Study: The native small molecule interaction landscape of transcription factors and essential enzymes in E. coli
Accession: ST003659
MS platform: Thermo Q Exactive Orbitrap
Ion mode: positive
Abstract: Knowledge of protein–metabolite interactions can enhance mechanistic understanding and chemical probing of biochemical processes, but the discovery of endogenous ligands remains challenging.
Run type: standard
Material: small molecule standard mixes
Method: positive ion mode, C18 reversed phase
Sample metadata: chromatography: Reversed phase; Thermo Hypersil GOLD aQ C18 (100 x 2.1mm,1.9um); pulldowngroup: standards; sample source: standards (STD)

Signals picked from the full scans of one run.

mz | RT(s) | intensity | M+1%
309.981 | 53 | 7.2e4 | -
292.954 | 53 | 6.8e4 | -
186.969 | 53 | 6.5e4 | -
332.899 | 53 | 6.1e4 | -
289.202 | 53 | 5.7e4 | -
268.979 | 53 | 5.6e4 | -
170.997 | 53 | 5.5e4 | -
217.000 | 53 | 5.4e4 | -
246.990 | 53 | 5.1e4 | -
263.986 | 53 | 4.9e4 | -
363.918 | 53 | 4.8e4 | -
231.978 | 53 | 4.8e4 | -
255.028 | 53 | 4.6e4 | -
203.983 | 53 | 3.9e4 | -
250.014 | 53 | 3.8e4 | -
207.018 | 53 | 3.8e4 | -
350.910 | 53 | 3.7e4 | -
203.972 | 53 | 3.6e4 | -
224.942 | 53 | 3.5e4 | -
352.957 | 53 | 3.5e4 | -
217.021 | 53 | 3.3e4 | -
247.027 | 53 | 3.2e4 | -
271.006 | 53 | 2.8e4 | -
345.335 | 53 | 2.5e4 | -
235.039 | 53 | 2.5e4 | -
370.931 | 53 | 2.4e4 | -
417.840 | 53 | 2.0e4 | -
240.956 | 53 | 2.0e4 | -
281.248 | 53 | 2.0e4 | -
201.024 | 53 | 2.0e4 | -
421.832 | 53 | 1.9e4 | -
237.996 | 53 | 1.8e4 | -
322.916 | 54 | 1.9e5 | -
245.186 | 54 | 1.2e5 | -
176.985 | 54 | 6.9e4 | -
320.921 | 54 | 2.5e4 | -
175.977 | 54 | 2.5e4 | -
189.034 | 54 | 2.1e4 | -
150.969 | 54 | 2.1e4 | -
519.241 | 54 | 2.1e4 | -
429.853 | 56 | 1.7e4 | -
337.260 | 57 | 6.3e4 | -
248.901 | 57 | 4.3e4 | -
323.916 | 57 | 3.4e4 | -
189.978 | 58 | 4.7e4 | -
268.934 | 58 | 3.2e4 | -
206.995 | 58 | 2.9e4 | -
161.981 | 58 | 1.8e4 | -
282.884 | 59 | 2.1e5 | -
238.943 | 59 | 1.4e5 | -
189.106 | 59 | 6.5e4 | -
218.021 | 59 | 2.9e4 | -
295.921 | 59 | 2.6e4 | -
502.846 | 59 | 2.1e4 | -
299.879 | 59 | 1.8e4 | -
293.896 | 59 | 1.7e4 | -
531.800 | 60 | 4.4e4 | -
154.123 | 60 | 4.0e4 | -
209.165 | 60 | 3.1e4 | -
236.984 | 60 | 2.1e4 | -
179.880 | 60 | 2.0e4 | -
441.298 | 60 | 1.8e4 | -
205.012 | 61 | 4.8e4 | -
281.887 | 61 | 2.7e4 | -
222.932 | 61 | 1.8e4 | -
352.847 | 63 | 4.0e4 | -
381.801 | 63 | 3.5e4 | -
302.905 | 64 | 7.9e4 | -
262.983 | 64 | 2.4e4 | -
257.248 | 64 | 2.3e4 | -
251.951 | 65 | 6.3e4 | -
166.086 | 65 | 3.9e4 | -
196.933 | 65 | 3.7e4 | -
368.891 | 65 | 3.5e4 | -
254.889 | 65 | 2.9e4 | -
190.996 | 66 | 3.7e4 | -
362.871 | 66 | 1.8e4 | -
181.987 | 67 | 9.0e4 | -
158.017 | 67 | 3.8e4 | -
269.248 | 67 | 2.6e4 | -
385.023 | 67 | 2.4e4 | -
609.814 | 67 | 2.1e4 | -
388.887 | 67 | 2.0e4 | -
588.724 | 67 | 1.8e4 | -
207.149 | 68 | 4.0e4 | -
396.973 | 68 | 2.5e4 | -
257.905 | 68 | 2.5e4 | -
383.811 | 68 | 2.2e4 | -
297.243 | 68 | 1.7e4 | -
226.928 | 68 | 1.7e4 | -
425.865 | 68 | 1.7e4 | -
222.961 | 69 | 5.5e4 | -
222.975 | 69 | 3.0e4 | -
305.157 | 69 | 2.2e4 | -
276.874 | 70 | 5.3e4 | -
340.897 | 70 | 3.4e4 | -
250.894 | 70 | 2.8e4 | -
266.938 | 70 | 2.4e4 | -
383.866 | 70 | 2.4e4 | -
177.957 | 71 | 1.1e5 | -
397.845 | 71 | 6.3e4 | -
234.952 | 71 | 5.8e4 | -
252.922 | 71 | 5.1e4 | -
253.881 | 71 | 3.9e4 | -
228.941 | 71 | 3.6e4 | -
161.010 | 71 | 3.5e4 | -
174.985 | 71 | 3.3e4 | -
284.884 | 71 | 2.1e4 | -
198.985 | 73 | 1.2e5 | -
172.993 | 73 | 8.8e4 | -
237.935 | 73 | 6.9e4 | -
214.931 | 73 | 2.7e4 | -
167.972 | 73 | 2.3e4 | -
315.913 | 73 | 1.8e4 | -
309.900 | 74 | 2.2e4 | -
231.040 | 74 | 2.2e4 | -
294.884 | 74 | 2.1e4 | -
375.941 | 75 | 5.3e4 | -
160.013 | 75 | 3.6e4 | -
271.909 | 75 | 3.0e4 | -
184.969 | 75 | 2.6e4 | -
568.718 | 75 | 2.0e4 | -
368.029 | 75 | 1.8e4 | -
221.024 | 75 | 1.8e4 | -
246.056 | 76 | 2.0e5 | 9
180.063 | 76 | 1.1e5 | -
218.061 | 76 | 9.9e4 | -
339.113 | 76 | 9.6e4 | -
227.939 | 76 | 8.2e4 | -
257.009 | 76 | 7.2e4 | -
246.025 | 76 | 6.9e4 | -
275.009 | 76 | 6.0e4 | -
213.008 | 76 | 5.9e4 | -
232.049 | 76 | 5.7e4 | -
345.980 | 76 | 5.5e4 | -
317.985 | 76 | 5.4e4 | -
262.002 | 76 | 5.3e4 | -
168.925 | 76 | 5.3e4 | -
271.014 | 76 | 5.3e4 | -
247.977 | 76 | 4.4e4 | -
157.018 | 76 | 4.1e4 | -
275.045 | 76 | 3.5e4 | -
164.090 | 76 | 3.5e4 | -
296.038 | 76 | 3.3e4 | -
186.021 | 76 | 3.2e4 | -
190.964 | 76 | 3.1e4 | -
200.001 | 76 | 2.9e4 | -
170.026 | 76 | 2.8e4 | -
214.016 | 76 | 2.7e4 | -
335.012 | 76 | 2.6e4 | -
230.011 | 76 | 2.6e4 | -
310.054 | 76 | 2.4e4 | -
226.056 | 76 | 2.4e4 | -
244.027 | 76 | 2.2e4 | -
306.059 | 76 | 1.9e4 | -
168.010 | 76 | 1.8e4 | -
244.067 | 76 | 1.8e4 | -
266.050 | 77 | 1.4e5 | -
236.023 | 77 | 1.4e5 | -
363.064 | 77 | 1.3e5 | -
244.076 | 77 | 1.2e5 | -
214.039 | 77 | 1.2e5 | -
369.075 | 77 | 1.1e5 | -
330.010 | 77 | 1.1e5 | -
261.030 | 77 | 1.1e5 | -
256.011 | 77 | 1.0e5 | -
226.001 | 77 | 9.1e4 | -
274.042 | 77 | 8.1e4 | -
321.033 | 77 | 8.0e4 | -
357.980 | 77 | 7.7e4 | -
351.113 | 77 | 7.2e4 | -
351.920 | 77 | 7.0e4 | -
388.949 | 77 | 5.5e4 | -
292.066 | 77 | 5.3e4 | -
393.030 | 77 | 5.3e4 | -
285.030 | 77 | 5.1e4 | -
196.006 | 77 | 4.8e4 | -
278.051 | 77 | 4.8e4 | -
308.038 | 77 | 4.4e4 | -
269.284 | 77 | 4.4e4 | -
319.981 | 77 | 4.1e4 | -
184.006 | 77 | 3.9e4 | -
241.954 | 77 | 3.8e4 | -
265.004 | 77 | 3.8e4 | -
299.009 | 77 | 3.6e4 | -
169.990 | 77 | 3.5e4 | -
248.879 | 77 | 3.5e4 | -
357.931 | 77 | 3.2e4 | -
199.029 | 77 | 3.1e4 | -
368.067 | 77 | 3.0e4 | -
246.072 | 77 | 2.8e4 | -
302.015 | 77 | 2.7e4 | -
202.066 | 77 | 2.3e4 | -
196.028 | 77 | 2.2e4 | -
371.102 | 77 | 2.2e4 | -
188.001 | 77 | 2.2e4 | -
202.016 | 77 | 2.1e4 | -
356.972 | 77 | 2.1e4 | -
288.019 | 77 | 2.1e4 | -
309.143 | 77 | 2.0e4 | -
238.056 | 77 | 2.0e4 | -
494.717 | 77 | 2.0e4 | -
379.834 | 77 | 1.8e4 | -
334.029 | 77 | 1.7e4 | -
307.017 | 77 | 1.7e4 | -
230.061 | 78 | 2.2e5 | -
241.967 | 78 | 1.9e5 | -
240.045 | 78 | 1.6e5 | -
212.050 | 78 | 1.3e5 | -
283.014 | 78 | 1.3e5 | -
292.999 | 78 | 1.2e5 | -
208.006 | 78 | 9.8e4 | -
290.064 | 78 | 9.7e4 | -
268.040 | 78 | 7.9e4 | -
496.713 | 78 | 7.8e4 | -
250.000 | 78 | 6.5e4 | -
250.988 | 78 | 6.0e4 | -
243.963 | 78 | 5.5e4 | -
250.998 | 78 | 4.6e4 | -
174.053 | 78 | 4.3e4 | -
227.996 | 78 | 3.7e4 | -
254.034 | 78 | 3.3e4 | -
255.991 | 78 | 3.3e4 | -
329.002 | 78 | 3.1e4 | -
299.295 | 78 | 3.0e4 | -
365.056 | 78 | 3.0e4 | -
195.969 | 78 | 2.9e4 | -
290.026 | 78 | 2.6e4 | -
368.923 | 78 | 2.3e4 | -
272.071 | 78 | 2.1e4 | -
213.923 | 78 | 1.9e4 | -
322.053 | 78 | 1.8e4 | -
236.093 | 78 | 1.8e4 | -
280.904 | 79 | 9.4e4 | -
570.713 | 79 | 8.0e4 | -
232.003 | 79 | 3.6e4 | -
266.889 | 79 | 2.3e4 | -
287.009 | 79 | 2.0e4 | -
204.009 | 80 | 2.5e4 | -
165.102 | 81 | 2.9e4 | -
531.800 | 82 | 3.5e4 | -
439.844 | 84 | 2.8e4 | -
277.921 | 84 | 2.1e4 | -
246.189 | 84 | 2.0e4 | -
283.912 | 84 | 1.7e4 | -
202.144 | 85 | 3.3e4 | -
288.192 | 85 | 2.6e4 | -
426.798 | 86 | 3.9e4 | -
305.157 | 86 | 2.3e4 | -
228.179 | 86 | 1.8e4 | -
540.405 | 87 | 6.3e4 | 33
316.212 | 87 | 3.9e4 | -
512.374 | 87 | 2.3e4 | -
401.822 | 87 | 2.1e4 | -
588.724 | 87 | 2.0e4 | -
217.954 | 88 | 7.6e4 | -
153.139 | 88 | 4.9e4 | -
285.863 | 88 | 4.9e4 | -
201.923 | 88 | 3.3e4 | -
181.134 | 89 | 4.5e4 | -
186.936 | 89 | 2.8e4 | -
226.144 | 90 | 2.9e4 | -
514.723 | 90 | 1.9e4 | -
242.959 | 91 | 7.1e4 | -
214.964 | 91 | 3.5e4 | -
231.008 | 91 | 2.6e4 | -
183.982 | 91 | 1.7e4 | -
184.990 | 92 | 1.9e4 | -
231.970 | 94 | 7.2e4 | -
391.033 | 95 | 4.1e4 | -
308.134 | 95 | 3.2e4 | -
184.133 | 96 | 2.4e4 | -
264.910 | 96 | 2.3e4 | -
195.027 | 96 | 1.8e4 | -
322.899 | 96 | 1.7e4 | -
354.997 | 97 | 1.6e5 | -
282.976 | 97 | 1.2e5 | -
176.967 | 97 | 1.2e5 | -
234.995 | 97 | 1.1e5 | -
350.892 | 97 | 9.4e4 | -
240.939 | 97 | 9.2e4 | -
193.011 | 97 | 8.0e4 | -
249.960 | 97 | 7.6e4 | -
338.942 | 97 | 7.3e4 | -
263.976 | 97 | 7.0e4 | -
236.988 | 97 | 5.6e4 | -
225.010 | 97 | 5.0e4 | -
249.970 | 97 | 4.5e4 | -
217.032 | 97 | 4.1e4 | -
213.001 | 97 | 3.9e4 | -
221.965 | 97 | 3.6e4 | -
253.006 | 97 | 3.6e4 | -
224.973 | 97 | 3.5e4 | -
203.954 | 97 | 3.5e4 | -
204.962 | 97 | 3.0e4 | -
268.067 | 97 | 2.8e4 | -
235.980 | 97 | 2.6e4 | -
242.935 | 97 | 2.3e4 | -
234.899 | 97 | 2.2e4 | -
267.003 | 97 | 2.0e4 | -
163.018 | 97 | 1.9e4 | -
182.977 | 97 | 1.9e4 | -
242.187 | 98 | 6.1e4 | -
207.985 | 98 | 3.4e4 | -
279.918 | 98 | 2.6e4 | -
203.939 | 98 | 2.3e4 | -
342.184 | 99 | 2.6e4 | -
267.011 | 101 | 2.3e5 | -
274.014 | 101 | 2.1e5 | -
246.019 | 101 | 1.8e5 | -
237.006 | 101 | 1.8e5 | -
236.961 | 101 | 1.5e5 | -
342.040 | 101 | 1.4e5 | -
221.034 | 101 | 1.3e5 | -
223.056 | 101 | 1.2e5 | -
244.995 | 101 | 1.2e5 | -
213.992 | 101 | 1.2e5 | -
189.034 | 101 | 1.0e5 | -
191.000 | 101 | 1.0e5 | -
351.037 | 101 | 1.0e5 | -
228.980 | 101 | 9.7e4 | -
231.016 | 101 | 9.2e4 | -
349.939 | 101 | 9.0e4 | -
217.988 | 101 | 8.5e4 | -
263.027 | 101 | 8.5e4 | -
253.022 | 101 | 8.5e4 | -
172.990 | 101 | 7.5e4 | -
295.043 | 101 | 7.4e4 | -
200.984 | 101 | 7.4e4 | -
264.029 | 101 | 7.3e4 | -
169.046 | 101 | 7.2e4 | -
245.993 | 101 | 7.0e4 | -
251.022 | 101 | 7.0e4 | -
400.962 | 101 | 6.8e4 | -
239.006 | 101 | 6.7e4 | -
306.969 | 101 | 6.6e4 | -
334.964 | 101 | 6.6e4 | -
318.920 | 101 | 6.3e4 | -
389.011 | 101 | 6.1e4 | -
321.059 | 101 | 5.9e4 | -
362.244 | 101 | 5.7e4 | -
261.006 | 101 | 5.7e4 | -
245.982 | 101 | 5.7e4 | -
217.998 | 101 | 5.7e4 | -
295.965 | 101 | 5.4e4 | -
267.048 | 101 | 5.3e4 | -
335.048 | 101 | 5.2e4 | -
185.012 | 101 | 5.0e4 | -
285.022 | 101 | 5.0e4 | -
377.934 | 101 | 5.0e4 | -
249.055 | 101 | 5.0e4 | -
263.993 | 101 | 5.0e4 | -
281.027 | 101 | 4.9e4 | -
390.942 | 101 | 4.8e4 | -
189.992 | 101 | 4.8e4 | -
277.003 | 101 | 4.7e4 | -
384.240 | 101 | 4.7e4 | -
327.052 | 101 | 4.6e4 | -
216.160 | 101 | 4.5e4 | -
306.022 | 101 | 4.1e4 | -
205.016 | 101 | 4.0e4 | -
211.045 | 101 | 4.0e4 | -
222.991 | 101 | 3.8e4 | -
350.012 | 101 | 3.8e4 | -
404.939 | 101 | 3.4e4 | -
248.018 | 101 | 3.4e4 | -
278.002 | 101 | 3.4e4 | -
323.996 | 101 | 3.3e4 | -
310.017 | 101 | 3.3e4 | -
362.946 | 101 | 3.3e4 | -
296.001 | 101 | 3.2e4 | -
359.923 | 101 | 3.2e4 | -
265.001 | 101 | 3.1e4 | -
235.998 | 101 | 3.1e4 | -
364.926 | 101 | 3.0e4 | -
282.995 | 101 | 3.0e4 | -
230.008 | 101 | 2.9e4 | -
267.268 | 101 | 2.9e4 | -
261.042 | 101 | 2.7e4 | -
236.009 | 101 | 2.6e4 | -
241.001 | 101 | 2.5e4 | -
384.947 | 101 | 2.4e4 | -
353.889 | 101 | 2.3e4 | -
279.232 | 101 | 2.2e4 | -
354.897 | 101 | 2.1e4 | -
175.977 | 101 | 2.1e4 | -
257.011 | 101 | 2.0e4 | -
348.967 | 101 | 1.9e4 | -
208.003 | 101 | 1.8e4 | -
435.848 | 101 | 1.7e4 | -
285.211 | 102 | 1.0e5 | -
254.972 | 102 | 4.1e4 | -
237.208 | 102 | 3.4e4 | -
352.975 | 102 | 3.1e4 | -
363.955 | 102 | 2.8e4 | -
226.108 | 105 | 2.8e4 | -
228.160 | 106 | 7.3e4 | -
262.984 | 107 | 1.9e4 | -
286.215 | 107 | 1.8e4 | -
263.176 | 108 | 4.0e4 | -
